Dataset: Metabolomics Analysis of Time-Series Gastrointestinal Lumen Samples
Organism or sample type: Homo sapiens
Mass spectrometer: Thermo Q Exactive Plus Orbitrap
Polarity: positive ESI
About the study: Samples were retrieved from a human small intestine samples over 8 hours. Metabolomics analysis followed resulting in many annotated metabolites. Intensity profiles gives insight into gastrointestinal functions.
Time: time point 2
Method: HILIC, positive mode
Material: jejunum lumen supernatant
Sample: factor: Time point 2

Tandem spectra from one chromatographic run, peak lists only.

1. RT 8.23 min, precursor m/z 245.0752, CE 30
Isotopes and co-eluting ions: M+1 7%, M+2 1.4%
143.0320 6
245.0751 999

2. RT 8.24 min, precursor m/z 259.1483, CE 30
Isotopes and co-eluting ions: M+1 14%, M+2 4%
53.6073 575
55.6133 528
95.3587 583
119.5876 588
120.3342 548
199.4277 675
199.4455 999

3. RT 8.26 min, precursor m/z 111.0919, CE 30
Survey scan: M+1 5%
70.0653 222
111.0919 999

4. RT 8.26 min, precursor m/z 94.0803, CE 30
53.9410 362
62.0045 403
94.0800 999

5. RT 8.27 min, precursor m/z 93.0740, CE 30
56.0015 999

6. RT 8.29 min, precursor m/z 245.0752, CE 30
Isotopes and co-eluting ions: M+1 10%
245.0752 999

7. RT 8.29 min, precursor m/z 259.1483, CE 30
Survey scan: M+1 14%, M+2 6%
56.5975 547
67.0710 543
97.1105 544
100.4969 533
108.3801 591
199.3769 999
201.0423 597

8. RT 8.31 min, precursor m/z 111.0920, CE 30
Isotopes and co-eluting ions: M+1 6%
70.0654 214
111.0920 999

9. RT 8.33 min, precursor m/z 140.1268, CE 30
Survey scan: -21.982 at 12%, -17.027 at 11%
68.9903 38
97.0762 42
99.1003 65
112.0958 54
116.9726 60
140.1272 999

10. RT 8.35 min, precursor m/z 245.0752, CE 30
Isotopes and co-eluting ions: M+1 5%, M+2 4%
245.0752 999

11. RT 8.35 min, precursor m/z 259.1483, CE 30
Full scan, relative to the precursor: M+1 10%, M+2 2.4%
121.9439 985
193.0121 999
199.0649 932
253.8931 943

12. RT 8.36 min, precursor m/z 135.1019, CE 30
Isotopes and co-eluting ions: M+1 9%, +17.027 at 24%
50.3027 391
64.2041 366
73.0841 489
93.0741 999

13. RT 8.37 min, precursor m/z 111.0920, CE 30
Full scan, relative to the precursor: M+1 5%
70.0654 205
111.0920 999

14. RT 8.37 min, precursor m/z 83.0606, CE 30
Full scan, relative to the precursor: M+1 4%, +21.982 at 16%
56.0499 36
83.0606 999

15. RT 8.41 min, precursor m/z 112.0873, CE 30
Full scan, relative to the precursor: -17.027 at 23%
70.0653 110
71.0686 137
83.0606 88
95.0607 999
112.0874 321

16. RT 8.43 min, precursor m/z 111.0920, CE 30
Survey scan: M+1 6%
70.0653 222
111.0919 999

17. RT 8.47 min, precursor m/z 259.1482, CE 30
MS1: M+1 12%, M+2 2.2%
67.0685 907
69.5289 903
110.5440 916
246.5682 999

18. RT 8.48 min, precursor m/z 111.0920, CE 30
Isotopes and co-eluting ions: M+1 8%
70.0654 220
111.0919 999

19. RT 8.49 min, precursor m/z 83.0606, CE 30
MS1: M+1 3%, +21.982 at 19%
56.0498 19
83.0606 999

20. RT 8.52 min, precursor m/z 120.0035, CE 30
54.2933 433
120.0033 999

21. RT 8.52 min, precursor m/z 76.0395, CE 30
55.6958 498
76.0393 999

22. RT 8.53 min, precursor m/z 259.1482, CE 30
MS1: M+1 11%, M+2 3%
93.3599 73
97.0287 999
112.1317 72
128.8688 59
152.7343 57

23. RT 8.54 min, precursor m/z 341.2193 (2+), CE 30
70.0290 70
70.0653 999
84.0810 92
86.0966 966
129.1026 185
132.1023 160
212.1046 73
226.1560 188
267.1576 78
270.1822 66
275.6721 95
276.1642 112
318.7088 99
332.7065 87
339.2399 240
341.2195 455
436.2528 59
551.3196 69

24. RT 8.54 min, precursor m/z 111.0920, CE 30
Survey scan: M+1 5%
70.0653 213
111.0919 999

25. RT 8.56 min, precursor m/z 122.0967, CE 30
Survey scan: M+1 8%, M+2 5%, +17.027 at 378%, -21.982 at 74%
79.0546 9
122.0968 999

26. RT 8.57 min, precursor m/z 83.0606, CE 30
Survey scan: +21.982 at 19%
56.0499 22
83.0606 999

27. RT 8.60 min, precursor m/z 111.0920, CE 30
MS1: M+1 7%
70.0654 226
111.0920 999

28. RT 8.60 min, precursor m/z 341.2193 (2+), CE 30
70.0654 999
84.0811 45
86.0966 965
129.1024 220
132.1024 158
204.6525 42
226.1549 212
244.1305 190
270.1827 54
275.6723 62
276.1643 114
310.1950 49
318.7067 143
332.7068 50
339.2406 267
341.2206 395
343.1975 49
551.3226 60

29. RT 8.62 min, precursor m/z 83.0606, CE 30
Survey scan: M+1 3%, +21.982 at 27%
56.0499 11
83.0606 999

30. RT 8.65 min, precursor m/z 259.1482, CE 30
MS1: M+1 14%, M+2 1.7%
82.1126 278
116.0320 248
197.9174 999
197.9346 257
